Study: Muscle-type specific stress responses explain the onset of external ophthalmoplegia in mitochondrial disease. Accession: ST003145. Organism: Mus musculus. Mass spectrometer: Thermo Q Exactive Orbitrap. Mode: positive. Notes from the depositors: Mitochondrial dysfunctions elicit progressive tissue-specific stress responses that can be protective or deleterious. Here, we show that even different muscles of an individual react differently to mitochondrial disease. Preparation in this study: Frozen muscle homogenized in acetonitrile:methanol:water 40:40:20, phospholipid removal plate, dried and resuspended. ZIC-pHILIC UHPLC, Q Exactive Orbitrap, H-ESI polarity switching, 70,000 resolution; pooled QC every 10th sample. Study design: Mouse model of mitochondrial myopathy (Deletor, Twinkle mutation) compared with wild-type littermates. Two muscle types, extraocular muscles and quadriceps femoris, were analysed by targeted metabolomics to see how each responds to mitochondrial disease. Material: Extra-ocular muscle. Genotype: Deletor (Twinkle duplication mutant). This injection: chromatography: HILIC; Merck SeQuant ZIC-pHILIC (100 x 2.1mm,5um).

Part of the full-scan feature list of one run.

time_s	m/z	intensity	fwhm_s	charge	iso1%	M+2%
334	72.044	1.3e5	6	-	-	-
334	212.149	9.7e4	9	-	-	-
334	239.128	9.2e4	26	-	-	-
336	124.112	8.7e5	16	1	10	-
336	241.058	3.9e5	25	-	-	-
336	277.272	3.3e5	32	-	-	-
336	139.042	2.9e5	14	-	-	-
336	173.128	1.8e5	23	-	-	-
336	211.133	1.5e5	31	-	-	-
336	216.196	1.3e5	23	-	-	-
336	302.159	9.8e4	16	-	-	-
337	114.055	3.0e5	34	-	-	-
337	420.162	1.3e5	20	-	-	-
337	120.091	1.0e5	48	-	-	-
338	165.095	1.7e5	27	-	-	-
338	185.173	1.6e5	30	-	-	-
338	452.153	1.4e5	8	-	-	-
338	207.113	1.4e5	16	-	-	-
338	347.149	1.4e5	14	-	-	-
339	120.065	1.0e5	27	-	-	-
341	137.059	1.1e6	19	1	8	-
341	228.232	6.1e5	35	-	-	-
341	126.066	3.5e5	18	-	-	-
341	314.091	1.4e5	19	-	-	-
343	276.268	1.4e6	34	-	-	-
343	302.196	3.2e5	21	-	-	-
343	192.069	1.6e5	18	-	-	-
343	100.112	1.4e5	29	-	-	-
344	146.118	9.8e5	28	-	-	-
344	180.032	6.5e5	26	-	-	-
344	176.092	2.5e5	20	-	-	-
344	117.066	1.4e5	20	-	-	-
344	123.040	1.1e5	64	-	-	-
344	118.082	9.3e4	16	-	-	-
345	96.044	3.1e5	14	-	-	-
345	253.118	3.1e5	28	-	-	-
345	136.068	2.6e5	11	-	-	-
345	182.081	2.2e5	27	-	-	-
345	141.091	1.4e5	42	-	-	-
345	138.055	1.1e5	27	-	-	-
347	186.076	1.3e5	14	-	-	-
347	430.158	1.2e5	13	-	-	-
348	141.066	1.5e6	27	1	7	-
348	115.087	4.8e5	15	-	-	-
348	271.092	3.1e5	15	-	-	-
348	249.121	1.7e5	15	-	-	-
348	186.149	1.2e5	32	-	-	-
348	402.225	9.7e4	35	-	-	-
350	282.191	1.1e5	22	-	-	-
350	714.467	9.7e4	37	-	-	-
351	229.236	1.3e5	33	-	-	-
352	218.126	2.0e5	25	-	-	-
352	355.172	9.6e4	20	-	-	-
352	228.269	9.5e4	28	-	-	-
353	381.163	2.9e5	13	-	-	-
353	218.130	2.4e5	16	-	-	-
353	342.239	1.8e5	25	-	-	-
353	326.157	1.1e5	22	-	-	-
353	169.122	9.5e4	30	-	-	-
354	228.128	1.5e6	14	-	-	-
354	82.053	1.4e6	146	-	-	-
354	114.062	1.4e6	6	-	-	-
354	114.060	6.7e5	7	-	-	-
354	114.098	3.9e5	5	-	-	-
354	136.048	3.9e5	16	-	-	-
354	114.057	3.5e5	8	-	-	-
354	72.081	3.0e5	13	-	-	-
354	114.075	1.9e5	9	-	-	-
354	59.073	1.2e5	7	-	-	-
355	114.072	5.9e5	11	-	-	-
355	114.055	4.0e5	12	-	-	-
355	227.113	1.3e5	11	-	-	-
355	218.153	1.3e5	12	-	-	-
355	115.072	1.2e5	13	-	-	-
357	114.070	1.3e6	18	1	13	43
357	86.071	5.9e5	19	-	-	-
357	146.980	3.6e5	123	-	-	-
357	114.034	2.9e5	18	-	-	-
358	115.063	1.9e6	11	-	-	-
358	181.053	2.8e5	19	-	-	-
358	111.092	2.1e5	12	-	-	-
358	222.133	1.5e5	15	-	-	-
358	85.028	1.5e5	27	-	-	-
358	70.065	1.5e5	21	-	-	-
358	265.139	1.5e5	23	-	-	-
358	100.039	1.2e5	23	-	-	-
358	277.126	1.1e5	22	-	-	-
358	118.090	1.1e5	30	-	-	-
359	144.982	7.4e5	53	-	-	-
359	325.154	6.4e5	23	-	-	-
359	307.143	1.7e5	6	-	-	-
359	143.082	1.6e5	12	-	-	-
359	219.137	1.5e5	21	-	-	-
359	59.073	1.4e5	9	-	-	-
359	118.082	1.3e5	18	-	-	-
359	155.093	9.8e4	18	-	-	-
360	228.122	4.4e5	13	-	-	-
360	152.022	2.5e5	16	-	-	-
360	243.117	1.0e5	22	-	-	-
361	115.063	1.6e6	9	-	-	-
361	255.144	1.3e6	21	1	12	-
361	114.063	1.1e6	9	-	-	-
361	368.203	3.0e5	15	-	-	-
361	352.198	2.3e5	20	-	-	-
361	101.060	1.7e5	7	-	-	-
361	114.078	1.5e5	10	-	-	-
361	292.191	1.1e5	14	-	-	-
361	372.186	1.1e5	18	-	-	-
361	167.076	1.1e5	15	-	-	-
362	137.081	1.7e6	5	-	-	-
362	366.152	3.2e5	15	1	27	-
362	279.131	1.0e5	18	-	-	-
362	184.133	9.5e4	30	-	-	-
365	166.073	1.2e6	20	-	-	-
365	242.113	1.0e6	32	-	-	-
365	72.081	3.5e5	7	-	-	-
365	104.107	2.9e5	19	-	-	-
365	70.065	1.6e5	8	-	-	-
365	298.097	1.1e5	16	-	-	-
365	253.093	1.1e5	23	-	-	-
365	230.139	1.1e5	10	-	-	-
365	118.091	1.0e5	8	-	-	-
366	230.152	4.9e5	26	-	-	-
366	201.052	4.5e5	19	-	-	-
366	168.123	1.6e5	125	-	-	-
366	311.150	1.4e5	7	-	-	-
366	366.131	1.3e5	9	-	-	-
366	424.209	1.1e5	7	-	-	-
366	118.082	1.1e5	15	-	-	-
367	420.222	2.8e5	14	-	-	-
367	149.081	2.7e5	19	-	-	-
367	328.177	1.5e5	9	-	-	-
367	168.065	1.5e5	17	-	-	-
367	212.149	1.3e5	23	-	-	-
367	57.288	1.0e5	26	-	-	-
368	159.121	9.0e5	21	-	-	-
368	252.125	4.1e5	8	-	-	-
368	91.054	2.0e5	6	-	-	-
368	263.114	1.9e5	7	-	-	-
368	303.071	1.7e5	8	-	-	-
368	186.093	1.4e5	7	-	-	-
368	267.159	1.1e5	51	-	-	-
368	417.115	1.1e5	7	-	-	-
368	251.128	1.1e5	7	-	-	-
368	129.055	9.7e4	7	-	-	-
368	186.149	9.4e4	29	-	-	-
369	184.118	1.8e6	19	1	9	-
369	262.116	1.8e6	9	2	23	-
369	523.225	1.6e6	12	1	25	10
369	72.081	3.1e5	7	-	-	-
369	132.077	2.8e5	8	-	-	-
369	410.217	2.7e5	9	1	26	-
369	175.108	2.4e5	8	-	-	-
369	476.229	2.3e5	12	-	-	-
369	237.087	2.3e5	14	-	-	-
369	219.097	2.0e5	9	-	-	-
369	232.129	1.9e5	14	-	-	-
369	400.177	1.3e5	8	-	-	-
369	383.105	1.2e5	12	-	-	-
369	235.154	1.1e5	33	-	-	-
369	174.076	9.5e4	14	-	-	-
371	101.060	1.2e6	6	-	-	-
371	103.054	1.1e6	19	-	-	-
371	166.079	9.9e5	10	-	-	-
371	229.139	2.0e5	24	-	-	-
371	75.044	1.6e5	20	-	-	-
371	166.068	1.6e5	12	-	-	-
372	332.170	1.8e6	15	1	20	-
372	149.060	7.9e5	19	1	13	-
372	318.191	6.0e5	28	-	-	-
372	190.086	5.7e5	17	1	16	-
372	239.103	2.9e5	12	-	-	-
372	131.070	2.6e5	19	-	-	-
372	206.102	2.5e5	20	-	-	-
372	107.049	2.2e5	15	-	-	-
372	93.055	9.9e4	14	-	-	-
372	309.227	9.6e4	41	-	-	-
373	118.065	6.5e5	20	-	-	-
373	207.113	5.4e5	16	-	-	-
373	144.081	5.0e5	17	-	-	-
373	280.144	4.5e5	32	-	-	-
373	250.051	3.6e5	35	-	-	-
373	404.218	2.9e5	19	1	38	-
373	377.174	2.7e5	13	-	-	-
373	331.165	2.6e5	12	-	-	-
373	77.038	2.0e5	9	-	-	-
373	210.133	1.3e5	29	-	-	-
373	256.175	1.3e5	14	-	-	-
373	393.202	1.0e5	15	-	-	-
373	229.062	9.9e4	35	-	-	-
374	167.083	7.1e5	16	-	-	-
374	131.045	2.9e5	9	-	-	-
374	120.085	2.3e5	10	-	-	-
374	146.027	1.8e5	21	-	-	-
374	275.171	1.7e5	17	-	-	-
374	121.078	1.4e5	7	-	-	-
375	93.070	3.1e5	17	-	-	-
375	166.065	2.0e5	10	-	-	-
375	319.194	1.2e5	24	-	-	-
375	161.100	1.1e5	27	-	-	-
